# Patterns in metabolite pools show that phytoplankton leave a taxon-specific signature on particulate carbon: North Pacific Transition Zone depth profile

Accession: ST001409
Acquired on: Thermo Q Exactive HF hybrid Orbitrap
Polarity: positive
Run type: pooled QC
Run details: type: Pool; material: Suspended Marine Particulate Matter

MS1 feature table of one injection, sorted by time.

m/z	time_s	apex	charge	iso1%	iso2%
456.885	445	1.0e5	-	-	-
561.700	445	1.0e5	-	-	-
329.174	445	9.5e4	-	-	-
113.084	445	7.2e4	-	-	-
205.109	445	5.9e4	-	-	-
867.341	446	1.6e5	1	39	-
117.967	446	1.3e5	-	-	-
102.055	446	9.0e4	-	-	-
170.129	446	5.4e4	-	-	-
96.081	446	5.3e4	-	-	-
467.147	447	1.3e5	-	-	-
227.526	447	1.3e5	-	-	-
552.209	447	1.2e5	-	-	-
593.200	447	8.3e4	-	-	-
234.912	447	7.3e4	-	-	-
356.280	447	6.6e4	-	-	-
259.255	447	6.5e4	-	-	-
285.181	447	5.9e4	-	-	-
82.066	447	4.5e4	-	-	-
127.070	448	1.1e5	-	-	-
82.053	448	8.4e4	-	-	-
221.035	448	7.9e4	-	-	-
162.103	448	7.4e4	-	-	-
382.201	448	7.2e4	-	-	-
256.300	448	5.2e4	-	-	-
456.156	449	1.3e5	-	-	-
145.979	449	1.1e5	-	-	-
129.077	449	8.8e4	-	-	-
88.051	449	8.0e4	-	-	-
422.184	449	7.9e4	-	-	-
158.154	449	7.9e4	-	-	-
350.612	449	7.4e4	-	-	-
353.207	449	6.9e4	-	-	-
236.910	449	6.3e4	-	-	-
147.978	449	6.3e4	-	-	-
385.197	449	5.8e4	-	-	-
124.040	449	9.4e4	-	-	-
190.098	449	5.4e4	-	-	-
110.080	449	5.4e4	-	-	-
142.098	450	1.0e5	-	-	-
453.150	450	8.5e4	-	-	-
96.058	450	7.2e4	-	-	-
210.113	450	6.4e4	-	-	-
357.098	450	6.2e4	-	-	-
340.620	450	5.8e4	-	-	-
211.144	451	5.6e4	-	-	-
592.701	451	5.4e4	-	-	-
60.056	451	4.6e4	-	-	-
134.118	452	6.7e4	-	-	-
136.022	452	4.9e4	-	-	-
547.701	453	7.7e4	-	-	-
246.134	453	5.7e4	-	-	-
149.931	453	4.9e4	-	-	-
64.065	453	4.8e4	-	-	-
196.145	453	4.6e4	-	-	-
176.082	453	4.6e4	-	-	-
336.326	453	4.1e4	-	-	-
177.077	453	3.6e4	-	-	-
87.094	454	1.7e5	-	-	-
183.077	454	8.4e4	-	-	-
343.190	454	6.2e4	-	-	-
126.091	454	5.3e4	-	-	-
176.118	454	4.7e4	-	-	-
147.931	454	4.6e4	-	-	-
164.118	454	4.4e4	-	-	-
191.128	454	4.1e4	-	-	-
130.134	456	1.2e5	-	-	-
312.910	456	5.8e4	-	-	-
141.102	456	5.0e4	-	-	-
579.278	456	2.8e4	-	-	-
126.078	457	1.3e5	-	-	-
268.104	457	1.3e5	-	-	-
242.150	457	1.2e5	-	-	-
152.047	457	8.2e4	-	-	-
164.082	457	7.6e4	-	-	-
104.053	457	6.4e4	-	-	-
284.197	457	4.5e4	-	-	-
167.118	457	4.4e4	-	-	-
216.124	457	4.3e4	-	-	-
396.169	457	4.2e4	-	-	-
313.044	457	4.0e4	-	-	-
195.124	457	4.0e4	-	-	-
142.123	457	3.5e4	-	-	-
159.076	457	3.2e4	-	-	-
107.072	458	6.5e4	-	-	-
153.066	458	6.4e4	-	-	-
370.234	458	5.9e4	-	-	-
156.102	458	4.0e4	-	-	-
148.039	458	3.7e4	-	-	-
364.165	459	4.9e4	-	-	-
284.295	459	3.1e4	-	-	-
181.097	460	7.2e4	-	-	-
174.113	460	3.6e4	-	-	-
398.994	460	3.2e4	-	-	-
426.181	460	2.9e4	-	-	-
256.263	460	2.8e4	-	-	-
149.108	460	2.5e4	-	-	-
198.076	460	8.4e4	-	-	-
177.114	460	6.1e4	-	-	-
297.160	460	4.5e4	-	-	-
214.119	460	3.9e4	-	-	-
93.045	460	3.6e4	-	-	-
204.113	460	3.2e4	-	-	-
382.058	461	1.3e5	-	-	-
193.020	461	5.5e4	-	-	-
149.014	461	5.2e4	-	-	-
380.174	461	4.9e4	-	-	-
139.098	461	4.9e4	-	-	-
177.055	461	3.8e4	-	-	-
152.118	461	3.7e4	-	-	-
113.035	461	3.6e4	-	-	-
283.166	461	2.8e4	-	-	-
166.109	462	5.0e4	-	-	-
170.970	463	8.6e4	-	-	-
176.092	463	7.1e4	-	-	-
594.148	463	6.2e4	-	-	-
445.274	463	5.1e4	-	-	-
107.050	463	3.5e4	-	-	-
89.071	465	1.5e5	-	-	-
87.056	465	1.1e5	-	-	-
73.077	465	1.0e5	-	-	-
131.082	465	8.5e4	-	-	-
130.061	465	8.1e4	-	-	-
89.035	465	7.3e4	-	-	-
144.077	465	6.4e4	-	-	-
139.988	465	6.3e4	-	-	-
100.051	465	5.8e4	-	-	-
150.113	465	5.3e4	-	-	-
91.095	465	5.2e4	-	-	-
173.092	465	4.1e4	-	-	-
184.108	465	3.8e4	-	-	-
169.072	465	3.8e4	-	-	-
373.962	465	3.7e4	-	-	-
249.123	465	3.7e4	-	-	-
153.139	465	3.2e4	-	-	-
421.200	466	8.7e4	-	-	-
93.138	466	7.3e4	-	-	-
130.050	466	6.9e4	-	-	-
180.113	466	6.4e4	-	-	-
193.109	466	5.8e4	-	-	-
179.093	466	5.5e4	-	-	-
114.055	466	4.7e4	-	-	-
571.164	466	4.3e4	-	-	-
194.093	466	3.2e4	-	-	-
107.086	466	2.9e4	-	-	-
212.323	466	2.8e4	-	-	-
167.154	467	6.2e4	-	-	-
151.062	467	5.9e4	-	-	-
210.076	467	5.1e4	-	-	-
163.087	467	4.6e4	-	-	-
156.102	467	4.3e4	-	-	-
124.112	467	3.9e4	-	-	-
394.189	467	3.5e4	-	-	-
173.128	467	3.4e4	-	-	-
269.035	467	3.1e4	-	-	-
138.136	468	8.2e4	-	-	-
272.970	468	6.2e4	-	-	-
516.147	468	3.6e4	-	-	-
196.144	468	3.5e4	-	-	-
413.611	469	9.5e4	-	-	-
192.113	469	4.6e4	-	-	-
354.051	469	3.4e4	-	-	-
113.035	470	4.0e4	-	-	-
136.076	470	3.5e4	-	-	-
121.076	470	3.2e4	-	-	-
206.129	470	2.9e4	-	-	-
547.815	470	3.4e4	-	-	-
242.106	471	1.7e5	-	-	-
624.700	471	1.5e5	-	-	-
152.071	471	9.3e4	-	-	-
63.058	471	5.5e4	-	-	-
149.071	471	5.2e4	-	-	-
174.124	471	4.7e4	-	-	-
288.290	471	4.5e4	-	-	-
281.150	471	3.7e4	-	-	-
256.264	471	3.0e4	-	-	-
188.128	472	4.6e4	-	-	-
232.138	472	4.3e4	-	-	-
216.085	472	4.2e4	-	-	-
128.107	472	3.9e4	-	-	-
204.113	472	3.0e4	-	-	-
182.129	473	4.8e4	-	-	-
175.087	473	4.2e4	-	-	-
313.044	473	3.0e4	-	-	-
269.088	474	1.7e5	-	-	-
146.081	474	9.1e4	-	-	-
172.133	474	8.4e4	-	-	-
330.141	474	6.1e4	-	-	-
214.127	474	5.3e4	-	-	-
122.097	474	4.5e4	-	-	-
108.056	474	3.9e4	-	-	-
123.056	475	5.7e4	-	-	-
446.865	475	4.5e4	-	-	-
561.700	475	4.1e4	-	-	-
136.022	475	4.1e4	-	-	-
117.103	475	3.9e4	-	-	-
113.084	475	3.8e4	-	-	-
230.096	475	3.6e4	-	-	-
731.243	475	3.5e4	-	-	-
138.091	475	3.5e4	-	-	-
